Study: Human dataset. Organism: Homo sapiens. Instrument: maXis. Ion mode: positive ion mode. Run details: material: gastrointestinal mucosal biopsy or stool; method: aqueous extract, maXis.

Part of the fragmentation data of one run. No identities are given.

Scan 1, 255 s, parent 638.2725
 Peak m/z        RA
 129.1007      4294
 157.1328      4111
 185.1274      8993
 185.1634      5634
 201.1228      5414
 203.0648      5844
 231.0585      8891
 256.1647      9999
 344.1450      5336
 426.1440      4411

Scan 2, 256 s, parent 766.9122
 Peak m/z        RA
 129.1009      1595
 173.1276      9999
 183.1484      4389
 201.1226      8075
 243.1086      2359
 272.1597      2519
 325.1854      3413
 342.1788      1666
 373.2067      1889
 453.2444      2954

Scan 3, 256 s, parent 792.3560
 Peak m/z        RA
 110.0695      3625
 120.0805      8534
 129.1020      4257
 143.1163      3166
 171.1104      3254
 213.0844      3100
 231.0917      3232
 253.1173      9999
 507.7103      3908
 616.7695      4279

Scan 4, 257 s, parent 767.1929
 Peak m/z        RA
 120.0846      3274
 129.1062      5112
 173.1346      9999
 183.1544      3032
 187.1122      2986
 201.1300      7104
 212.1112      3769
 272.1684      3891
 325.1985      2956
 373.2263      3091

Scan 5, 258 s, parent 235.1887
 Peak m/z        RA
  86.0987      1194
  91.0568      1045
 107.0890      2224
 120.9887      1493
 134.1007      9999
 145.0931      3672
 149.0482      2164
 151.0604      1224
 158.1010      2583
 192.0903      1985

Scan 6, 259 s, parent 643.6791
 Peak m/z        RA
 102.0588      3235
 104.0552      2944
 114.0577      2807
 129.1060      9999
 155.0875      2661
 201.1321      2756
 227.0716      3110
 245.0852      4228
 263.1481      8183
 264.1495      2641

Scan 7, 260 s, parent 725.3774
 Peak m/z        RA
 175.1178      5810
 183.1473      5087
 195.1118      2939
 200.1390      9999
 211.1441      3432
 228.1334      5795
 325.1862      6220
 579.2934      2939
 579.6229      3662
 722.8466      3144

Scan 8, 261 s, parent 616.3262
 Peak m/z        RA
 120.0796      4724
 129.1008      5205
 143.1214      2885
 155.0799      3564
 169.1342      3112
 173.1264      9999
 187.1071      3706
 201.1232      5585
 215.1027      3493
 226.1528      4668

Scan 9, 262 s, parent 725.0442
 Peak m/z        RA
 126.0536      4426
 175.1168      5961
 183.1484      7870
 195.1134      4260
 200.1382      9999
 201.1401      4357
 211.1423      5078
 325.1851      5742
 579.2920      4758
 579.6245      4758

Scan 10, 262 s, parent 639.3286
 Peak m/z        RA
 120.0803      3601
 129.1015      9999
 173.1289      2544
 177.1007      2517
 187.1064      3305
 201.1224      5058
 215.1019      3078
 226.1540      3305
 240.1302      2785
 602.0171      3066

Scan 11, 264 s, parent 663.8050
 Peak m/z        RA
 120.0809      2849
 129.1016      5888
 136.0740      3654
 155.0804      2944
 159.0900      2751
 185.0919      3354
 213.0863      6357
 274.1158      6284
 360.1544      2968
 622.0252      9999

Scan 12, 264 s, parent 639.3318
 Peak m/z        RA
 120.0800      3584
 129.1014      6450
 136.0757      4108
 173.1264      3813
 183.1119      2995
 187.1045      3994
 201.1239      9999
 229.1152      4909
 258.1091      3681
 602.0167      3730

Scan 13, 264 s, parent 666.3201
 Peak m/z        RA
 110.0706      2590
 120.0806      2291
 129.1014      2900
 130.0605      2037
 187.0888      2337
 213.0863      2910
 240.1356      2093
 274.1173      3820
 622.0265      9999
 623.0275      2301

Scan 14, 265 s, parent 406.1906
 Peak m/z        RA
 110.0711      9999
 120.0807      4421
 136.0755      8129
 166.0601      4145
 174.0902      3315
 192.1017      3442
 207.1231      3923
 235.1178      5800
 237.1220      8398
 303.1423      6064

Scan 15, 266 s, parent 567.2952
 Peak m/z        RA
 110.0694      2900
 129.1010      9037
 136.0749      2900
 141.1031      3476
 159.0919      4052
 169.0968      3579
 169.1338      3003
 173.1280      7885
 188.0693      9999
 213.0868      2854

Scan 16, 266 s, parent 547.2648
 Peak m/z        RA
 110.0727      3845
 120.0802      3896
 129.1018      9999
 155.0796      3818
 183.1145      4494
 187.1064      4440
 201.0930      3740
 201.1204      6572
 211.1069      4260
 226.1528      5663

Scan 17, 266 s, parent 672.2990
 Peak m/z        RA
 129.1026      7651
 157.1324      5234
 175.1174      4926
 185.0532      5366
 185.1285      7631
 185.1628      5561
 231.0612      7050
 256.1658      5297
 343.2048      7665
 344.1419      9999

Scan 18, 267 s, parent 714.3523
 Peak m/z        RA
 120.0801      9999
 129.1011      4624
 207.1125      5239
 213.0862      8090
 226.1536      6899
 249.1223      7782
 277.1167      8051
 278.1269      4045
 284.1246      4912
 612.3797      4123

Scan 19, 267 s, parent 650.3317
 Peak m/z        RA
 110.0710      4685
 129.1014      6586
 136.0750      5209
 157.1357      3039
 159.0902      9999
 185.1286      3069
 213.0867      4355
 228.1340      2993
 229.1183      2993
 444.2829      2888

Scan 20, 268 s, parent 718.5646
 Peak m/z        RA
 110.0703      5551
 129.1027      9999
 136.0745      4167
 157.1332      6435
 175.1167      4751
 185.1634      5981
 231.0580      6825
 256.1637      7709
 344.1431      4536
 458.2371      7514

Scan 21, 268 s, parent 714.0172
 Peak m/z        RA
 120.0816      9999
 129.1028      9823
 155.0816      4843
 171.1096      3845
 185.0908      4089
 187.1072      5000
 201.1218      4245
 207.1112      4978
 249.1215      9135
 612.3776      6313

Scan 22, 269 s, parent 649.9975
 Peak m/z        RA
 129.1016      9999
 136.0741      4887
 159.0902      9276
 183.1121      3559
 200.1388      3874
 201.1209      4323
 213.0830      3784
 217.0832      2861
 243.1421      2746
 298.1410      2951

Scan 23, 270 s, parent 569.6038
 Peak m/z        RA
 110.0703      6616
 120.0807      3493
 129.1026      2345
 136.0749      4011
 207.1227      1492
 226.1551      1698
 235.1165      3298
 237.1223      9999
 238.1246      1698
 265.1170      1914

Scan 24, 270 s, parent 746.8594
 Peak m/z        RA
 129.1034      2702
 136.0727      1727
 187.1062      3591
 201.1215      9823
 229.1181      5937
 256.1634      2878
 300.1556      9999
 371.1906      6733
 372.1875      2408
 583.3391      2010

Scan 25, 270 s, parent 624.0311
 Peak m/z        RA
 393.9689       327
 413.9747       211
 455.9852       217
 475.9919       306
 477.9878       524
 540.0038      1189
 558.0139       400
 622.0288      9999

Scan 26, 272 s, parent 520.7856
 Peak m/z        RA
 110.0712      4548
 129.1020      9774
 159.0902      9369
 166.0589      4233
 170.0571      3706
 186.1232      6357
 220.1080      3278
 237.1343      9999
 251.1475      3584
 350.2164      4721

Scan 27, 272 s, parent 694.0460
 Peak m/z        RA
 120.0796      4909
 129.1015      9999
 141.1015      2602
 159.0897      6415
 177.1031      2846
 187.0726      2995
 201.1240      3354
 209.1392      2846
 220.1074      4189
 237.1331      6874

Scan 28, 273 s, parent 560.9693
 Peak m/z        RA
 110.0709      1301
 146.0588      2040
 159.0907      1714
 166.0609      2727
 188.0696      9999
 189.0727      1578
 205.0961      2690
 220.1069      1786
 237.1337      4580
 350.2169      1739

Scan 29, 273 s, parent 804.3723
 Peak m/z        RA
 231.0606      4812
 250.1222      2639
 256.1632      3459
 344.1447      9853
 373.1348      4094
 415.1799      8085
 458.2246      2339
 486.2158      9999
 487.2196      2571
 599.3040      5366

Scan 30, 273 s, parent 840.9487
 Peak m/z        RA
 166.0607      3149
 205.0957      2573
 209.1361      2270
 220.1057      3759
 237.1330      9999
 350.2172      4541
 352.1951      2001
 451.2661      3091
 682.3630      1942
 840.9474      4187

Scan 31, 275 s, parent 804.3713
 Peak m/z        RA
 129.1018      3950
 171.1086      3540
 185.1271      2531
 316.1507      2715
 344.1441      9999
 373.1314      3989
 415.1794      7358
 486.2170      6816
 487.2183      2673
 599.2992      3745

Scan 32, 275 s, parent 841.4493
 Peak m/z        RA
 129.1005      3210
 155.0813      2462
 166.0593      4733
 188.0699      5331
 205.0964      3549
 209.1388      4028
 220.1081      3073
 237.1342      9999
 350.2179      3960
 841.4507      3198

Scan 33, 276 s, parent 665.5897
 Peak m/z        RA
 102.0546      2065
 129.1024      5683
 155.0798      2367
 171.1099      2303
 243.1419      2130
 312.1281      2303
 330.1333      2193
 401.2114      2203
 429.2070      2010
 622.0255      9999

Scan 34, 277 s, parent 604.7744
 Peak m/z        RA
 110.0709      4509
 120.0788      6142
 129.1027      5395
 141.0648      2910
 159.0744      3349
 166.0854      8495
 167.0870      2531
 201.1220      2829
 207.1123      2839
 253.1172      9999

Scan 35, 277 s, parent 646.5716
 Peak m/z        RA
 104.0528      2995
 120.0810      8066
 129.1009      9999
 173.1274      4760
 175.1169      3391
 201.1231      7738
 213.0835      3545
 251.1212      8803
 272.1660      3134
 312.1555      3579

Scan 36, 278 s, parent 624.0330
 Peak m/z        RA
 331.9528       226
 393.9697       304
 455.9860       291
 475.9929       295
 477.9880       478
 540.0049      1168
 558.0146       354
 622.0292      9999
 624.0304       207

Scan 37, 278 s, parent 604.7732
 Peak m/z        RA
 104.0519      4077
 110.0711      4440
 120.0792      5859
 129.1008      9999
 166.0856      8539
 173.1271      4314
 187.1084      4206
 201.1223      4506
 207.1132      5449
 253.1199      5966

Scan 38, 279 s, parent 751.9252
 Peak m/z        RA
 129.1018      7284
 185.1642      9999
 187.1061      4394
 201.1214      6547
 202.1320      4753
 213.1598      6435
 326.2390      4797
 443.2257      3474
 589.3024      3811
 602.0206      4575

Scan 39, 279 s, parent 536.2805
 Peak m/z        RA
 104.0524      1614
 120.0804      5395
 206.0990      4631
 233.1642      1467
 248.1591      3034
 251.1208      9999
 252.1235      1545
 279.1151      1918
 349.2064      1252
 446.2599      4743

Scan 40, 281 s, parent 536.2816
 Peak m/z        RA
 104.0529      2217
 120.0806      6699
 147.1120      1424
 181.0963      1498
 206.0992      4946
 233.1640      1418
 248.1596      2915
 251.1207      9999
 279.1155      1528
 446.2598      4580

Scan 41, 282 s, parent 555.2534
 Peak m/z        RA
 110.0711      4460
 120.0827      7035
 129.1010      9999
 136.0618      3259
 191.1162      4018
 201.1214      6274
 211.1454      3603
 226.1538      3774
 256.1584      3405
 418.6720      3259

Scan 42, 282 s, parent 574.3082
 Peak m/z        RA
 110.0709      3105
 129.1016      6240
 159.0909      9745
 166.0609      4128
 186.1231      3181
 209.1385      2573
 220.1074      3381
 237.1334      9999
 251.1483      2622
 350.2171      3569

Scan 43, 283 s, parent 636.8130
 Peak m/z        RA
 110.0709      7475
 120.0807      9999
 127.0854      3403
 129.1018      6498
 141.1012      3403
 187.1070      3518
 191.1175      7074
 201.1220      4836
 213.0845      4550
 229.1197      3613

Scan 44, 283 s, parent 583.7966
 Peak m/z        RA
 110.0687      5156
 120.0787      7865
 129.1021      8266
 136.0753      4912
 159.0872      4555
 186.1261      4621
 187.1465      3488
 201.0887      5712
 201.1230      9999
 302.1451      3488

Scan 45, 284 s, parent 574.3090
 Peak m/z        RA
 110.0702      4397
 129.1021      6186
 130.0635      2333
 159.0906      9999
 166.0607      4128
 170.0590      2754
 186.1234      4504
 220.1083      3149
 237.1337      9877
 350.2168      3476

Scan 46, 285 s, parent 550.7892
 Peak m/z        RA
 110.0725      6118
 120.0803      6069
 129.1035      3466
 130.0644      2968
 171.1108      9999
 209.1034      2602
 213.0851      3318
 242.1461      4162
 269.1612      4294
 270.1603      3532

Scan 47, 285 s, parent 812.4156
 Peak m/z        RA
 120.0789      3510
 129.1012      3713
 199.1060      4711
 213.0879      4257
 233.1657      3650
 318.1633      9999
 330.1812      5414
 348.1874      3027
 477.2441      3230
 497.2812      3010

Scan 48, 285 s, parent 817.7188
 Peak m/z        RA
 129.1004      6288
 175.0918      5429
 201.1221      8007
 226.1584      5898
 227.1022      5346
 229.1187      4626
 300.1557      7533
 343.2111      4626
 371.1875      9999
 372.1963      6313

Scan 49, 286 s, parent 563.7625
 Peak m/z        RA
 110.0712      2287
 120.0801      1506
 136.0754      2966
 235.1178      3425
 237.1222      9999
 238.1237      1174
 257.1387      1151
 265.1164      1350
 382.1855      1205
 497.2119      1335

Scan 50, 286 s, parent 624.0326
 Peak m/z        RA
 393.9693       290
 455.9853       212
 475.9911       221
 477.9883       498
 540.0054      1095
 558.0150       391
 622.0289      9999

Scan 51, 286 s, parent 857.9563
 Peak m/z        RA
 110.0697      6445
 129.1010      6703
 344.1438      7040
 415.1830      7040
 458.2295      5170
 486.2199      5678
 497.2818      9999
 568.3163      8764
 599.3033      5659
 768.4326      4914

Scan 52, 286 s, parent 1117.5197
 Peak m/z        RA
 217.0806      4785
 245.0760      9999
 279.0985      3300
 316.1487      2440
 358.1616      4880
 400.2150      2790
 445.1892      2827
 556.2230      2951
 673.3002      3630
 892.4011      2944

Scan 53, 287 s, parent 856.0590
 Peak m/z        RA
 231.0592      5478
 256.1614      3794
 316.1478      4130
 343.2078      5219
 344.1447      9999
 373.1378      3676
 415.1803      8422
 458.2314      3864
 486.2175      9198
 599.3009      3525

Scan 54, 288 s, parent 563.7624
 Peak m/z        RA
 110.0713      2348
 129.0997      1473
 136.0758      3545
 166.0600      2408
 192.1009      2622
 235.1180      3454
 237.1226      9999
 238.1266      1686
 265.1160      1887
 285.1331      1662

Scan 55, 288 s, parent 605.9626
 Peak m/z        RA
 110.0708      9999
 120.0799      6469
 129.1029      6122
 136.0746      4506
 159.0869      2780
 166.0618      3374
 201.1213      2949
 235.1176      5932
 237.1230      3430
 497.2118      3061

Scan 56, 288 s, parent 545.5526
 Peak m/z        RA
 110.0711      2732
 129.1017      5615
 132.0798      2208
 159.0906      8617
 166.0603      4560
 170.0595      2680
 186.1226      3911
 220.1069      2912
 237.1340      9999
 350.2172      3740

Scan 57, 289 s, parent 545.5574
 Peak m/z        RA
 110.0721      3508
 129.1027      7323
 159.0924      9999
 166.0618      5327
 170.0605      2973
 186.1253      3281
 209.1397      2531
 220.1093      3523
 237.1360      9955
 350.2200      3352

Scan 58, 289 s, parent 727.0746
 Peak m/z        RA
 110.0714      2306
 129.1023      5317
 159.0926      3803
 166.0622      4160
 186.1249      2946
 220.1096      3693
 237.1355      9999
 350.2189      4008
 451.2676      2458
 516.3153      2073

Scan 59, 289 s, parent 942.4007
 Peak m/z        RA
 231.0627      2656
 273.0706      2127
 388.0995      9999
 473.1908      4118
 501.1848      6928
 572.2219      9140
 573.2265      2019
 643.2585      7568
 644.2621      2127
 756.3469      2737

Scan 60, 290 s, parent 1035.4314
 Peak m/z        RA
 231.0625      3088
 243.1363      3689
 259.0973      3523
 273.0689      3523
 388.0998      9999
 473.1907      5209
 501.1856      7460
 502.1950      4489
 572.2230      9496
 643.2607      4941

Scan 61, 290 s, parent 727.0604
 Peak m/z        RA
 110.0689      4599
 129.1003      5200
 159.0890      2876
 166.0575      5405
 186.1225      4379
 209.1364      3020
 220.1045      3733
 237.1316      9999
 350.2133      3672
 451.2597      3308

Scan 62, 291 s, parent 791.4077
 Peak m/z        RA
 129.0995      4826
 159.0892      2126
 166.0580      5732
 186.1203      2820
 220.1040      3466
 237.1308      9999
 350.2134      4509
 451.2625      2423
 659.3367      5385
 660.3373      2551

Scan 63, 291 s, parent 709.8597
 Peak m/z        RA
 110.0702      7280
 120.0791      7221
 129.0987      9423
 136.0735      4484
 159.0877      6567
 186.1210      5454
 201.0856      9999
 237.1294      7363
 350.2118      4821
 451.2610      4504

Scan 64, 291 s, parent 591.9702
 Peak m/z        RA
 110.0703      4870
 120.0786      6381
 129.1004      9999
 132.1002      3593
 136.0732      3452
 201.1196      6547
 213.0849      3452
 226.1468      3806
 227.0966      4301
 286.1399      3593

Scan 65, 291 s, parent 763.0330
 Peak m/z        RA
 120.0796      9999
 129.1006      7255
 136.0730      5776
 185.0890      4653
 201.1214      6298
 207.1113      3508
 211.1384      4033
 213.0845      3698
 226.1506      5009
 267.1432      4201

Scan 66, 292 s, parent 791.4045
 Peak m/z        RA
 110.0687      1814
 129.0990      3484
 159.0873      3459
 166.0568      4123
 209.1350      2179
 220.1025      2676
 237.1289      9999
 350.2108      2895
 451.2551      2306
 659.3314      4336

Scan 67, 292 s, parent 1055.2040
 Peak m/z        RA
 166.0576      3398
 175.1103      2328
 220.1046      4907
 232.1365      2766
 237.1304      9999
 350.2108      7153
 351.2137      2417
 352.1926      2497
 451.2568      4941
1055.2062      4719

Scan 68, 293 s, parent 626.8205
 Peak m/z        RA
 120.0774      1889
 129.1003      3120
 187.1027      1567
 201.1188      1800
 213.0839      1850
 215.1060      1329
 237.1297      1152
 623.0172      2088
 624.0198      9999
 625.0231      1983

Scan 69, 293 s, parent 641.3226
 Peak m/z        RA
 110.0676      6445
 129.0991      9999
 159.0876      4643
 166.0580      6581
 175.1119      4472
 220.1032      5322
 227.0984      6137
 237.1290      6835
 451.2581      3435
 602.0020      5102

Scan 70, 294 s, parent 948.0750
 Peak m/z        RA
 231.0602      4560
 273.0708      3278
 343.2082      3784
 388.0967      9999
 458.2313      2522
 473.1859      4887
 501.1803      9062
 572.2181      9350
 643.2532      5107
 756.3338      2469

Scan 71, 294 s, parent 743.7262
 Peak m/z        RA
 129.1015      7626
 136.0732      4792
 159.0863      5937
 186.1239      4077
 201.1243      3847
 244.0944      5380
 258.1447      5048
 412.2151      6166
 659.3424      9999
 660.3446      5351

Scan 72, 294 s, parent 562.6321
 Peak m/z        RA
 110.0718      4682
 120.0797      7372
 129.1014      9999
 166.0604      4301
 202.0867      4004
 209.1034      4406
 223.1560      4428
 229.1136      3623
 343.1569      3496
 560.8084      3242

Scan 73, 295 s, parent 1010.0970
 Peak m/z        RA
 231.0603      3486
 273.0712      3027
 343.2073      3820
 388.0988      8485
 473.1846      3293
 501.1788      6533
 572.2177      9999
 573.2222      3679
 643.2574      5068
 644.2589      2800

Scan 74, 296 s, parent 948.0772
 Peak m/z        RA
 129.1052      3964
 158.0438      4191
 256.1648      3066
 388.0973      9999
 473.1858      3393
 501.1799      7714
 502.1873      4846
 572.2172      7602
 573.2202      3620
 643.2541      5790

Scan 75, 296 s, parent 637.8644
 Peak m/z        RA
 129.1023      7021
 136.0747      5224
 187.1055      3576
 199.1451      3989
 199.1809      8334
 201.1221      6293
 227.1751      9999
 237.1332      5844
 284.1349      3933
 326.2425      3669

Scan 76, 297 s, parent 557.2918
 Peak m/z        RA
 120.0805      9999
 129.1012      5776
 130.0842      2186
 147.1123      2629
 155.0809      3413
 171.1122      2783
 173.0922      4401
 207.1092      3352
 248.1606      3781
 446.2595      5737

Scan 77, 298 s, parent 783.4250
 Peak m/z        RA
 110.0709      4025
 120.0796      9999
 129.1017      8983
 136.0728      3559
 159.0914      3474
 175.0680      3474
 183.1504      3388
 199.1128      3686
 201.1213      3645
 574.3232      3432

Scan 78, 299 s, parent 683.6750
 Peak m/z        RA
 120.0803      9999
 159.0767      2805
 175.1185      3325
 187.0713      2744
 201.1224      2005
 207.1122      4946
 235.1069      3066
 358.1345      2086
 446.2692      4963
 616.3763      3606

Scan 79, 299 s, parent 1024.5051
 Peak m/z        RA
 358.1346      4140
 446.2734      4863
 527.1675      4084
 544.1966      4250
 659.2239      4152
 772.3082      5776
 787.4411      6772
 843.3474      4360
 956.4268      4121
1024.5038      9999

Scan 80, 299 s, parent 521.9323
 Peak m/z        RA
 120.0790      3652
 129.1023      6430
 171.0750      4370
 173.1279      5131
 175.1180      9999
 187.0696      4079
 219.0800      7289
 247.0730      3776
 402.2393      3430
 446.2718      6459

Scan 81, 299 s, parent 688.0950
 Peak m/z        RA
 110.0707      5424
 120.0806      9999
 127.0509      3508
 129.1016      5390
 159.0755      4528
 171.0755      5932
 187.0679      3078
 199.1071      3042
 219.0791      5829
 229.1146      3020

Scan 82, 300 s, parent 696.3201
 Peak m/z        RA
 110.0722      4521
 120.0800      7875
 129.1015      9999
 130.0620      4770
 175.1178      5707
 185.1288      4155
 201.1208      4245
 213.0855      4406
 226.1515      4497
 349.0899      4314

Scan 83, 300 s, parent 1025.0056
 Peak m/z        RA
 159.0752      4619
 175.1193      6978
 359.2384      5063
 446.2721      6753
 787.4376      8010
 843.3447      6262
 858.4743      9999
 956.4309      4534
1005.5408      4634
1025.0079      6119

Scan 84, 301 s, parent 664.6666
 Peak m/z        RA
 120.0805      6083
 129.1030      3073
 175.1190      2590
 207.1108      3781
 341.1046      2411
 358.1360      2221
 446.2675      4094
 602.1981      2221
 616.3741      3567
 622.0251      9999

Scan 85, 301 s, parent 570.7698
 Peak m/z        RA
 110.0712      2981
 120.0782      3354
 136.0751      4299
 201.1240      2209
 235.1178      5629
 237.1228      9999
 238.1258      2019
 285.1337      2012
 382.1902      2607
 497.2114      2114

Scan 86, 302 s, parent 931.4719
 Peak m/z        RA
 175.1197      4677
 230.0759      4697
 244.0941      9999
 358.1332      5580
 439.1110      4733
 473.1602      9979
 586.2432      7900
 657.2794      9872
 753.3383      4621
 770.3679      4843

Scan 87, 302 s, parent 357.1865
 Peak m/z        RA
 166.0275      1373
 237.1104      1406
 238.2320      1305
 242.0454      1271
 247.0249      1169
 251.1597      1339
 261.0909      1627
 271.1494      1440
 276.9439      1119
 357.1876      9999

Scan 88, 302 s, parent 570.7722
 Peak m/z        RA
 129.1008      2558
 201.1203      2070
 207.1198      2253
 226.1580      1620
 235.1175      3227
 237.1219      9999
 265.1207      2412
 266.1153      1815
 382.1800      1997
 400.1628      2156

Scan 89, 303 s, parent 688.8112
 Peak m/z        RA
 102.0525      2636
 120.0808      8920
 129.1017      9999
 169.1319      2920
 171.0756      7016
 201.1224      3813
 213.0896      2802
 219.0783      3266
 444.1457      3083
 602.0202      4311

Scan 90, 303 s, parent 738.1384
 Peak m/z        RA
 110.0721      2751
 129.1021      3723
 132.1005      3401
 159.0902      3574
 166.0598      3437
 203.1387      3767
 220.1075      3010
 237.1339      9999
 350.2172      4235
 451.2636      2425

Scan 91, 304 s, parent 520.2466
 Peak m/z        RA
 110.0705      3137
 120.0801      1590
 136.0756      3884
 166.0596      1542
 192.1006      1976
 235.1180      6093
 237.1225      9999
 238.1244      1922
 257.1385      1468
 285.1320      2048

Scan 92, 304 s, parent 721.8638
 Peak m/z        RA
 110.0707      1551
 120.0803      6796
 129.1010      3823
 171.1122      9999
 185.0940      1490
 191.1169      2186
 197.1285      1638
 242.1486      5209
 251.1478      2099
 612.3140      1711

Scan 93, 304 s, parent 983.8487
 Peak m/z        RA
 203.1385      7494
 209.1380      3398
 220.1068      3662
 237.1328      9999
 244.0945      4253
 315.1302      3713
 350.2159      8188
 446.2230      3713
 451.2661      4567
 682.3686      3989

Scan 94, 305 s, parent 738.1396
 Peak m/z        RA
 129.1016      2546
 132.1006      3925
 159.0903      2995
 166.0605      2990
 203.1383      4406
 209.1384      2568
 220.1071      3357
 237.1340      9999
 244.0931      2798
 350.2172      4138

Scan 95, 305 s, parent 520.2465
 Peak m/z        RA
 110.0699      5307
 120.0804      2715
 136.0753      5165
 166.0602      2788
 192.1013      2944
 235.1177      6474
 237.1225      9999
 238.1236      2829
 257.1393      3169
 382.1844      2780

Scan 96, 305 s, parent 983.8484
 Peak m/z        RA
 129.0996      2221
 166.0602      3188
 201.0872      2942
 203.1376      3693
 237.1338      9999
 244.0921      4404
 315.1298      2685
 350.2165      2314
 446.2220      1965
 451.2638      2510

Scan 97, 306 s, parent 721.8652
 Peak m/z        RA
 110.0706      4658
 120.0798      6152
 129.1014      4885
 136.0744      4165
 159.0882      3567
 171.1114      9999
 201.1227      6869
 213.0880      3567
 235.1060      2863
 242.1482      2951

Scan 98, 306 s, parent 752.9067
 Peak m/z        RA
 110.0708      2890
 129.1024      5869
 175.1175      2153
 201.1217      9999
 202.1245      1966
 223.1543      2098
 226.1525      2054
 229.1166      8725
 300.1543      5273
 387.1867      2494

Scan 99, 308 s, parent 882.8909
 Peak m/z        RA
 231.0603      3803
 273.0703      4748
 388.0982      9999
 473.1859      3681
 501.1816      8676
 502.1845      2470
 572.2166      9447
 643.2527      7421
 756.3373      2578
 811.3021      2632

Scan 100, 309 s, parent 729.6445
 Peak m/z        RA
 110.0707      4216
 120.0801      3557
 129.1009      7206
 143.1166      2929
 199.1774      3408
 226.1513      3393
 243.1347      2944
 272.0908      2973
 359.2051      4216
 472.2855      9999
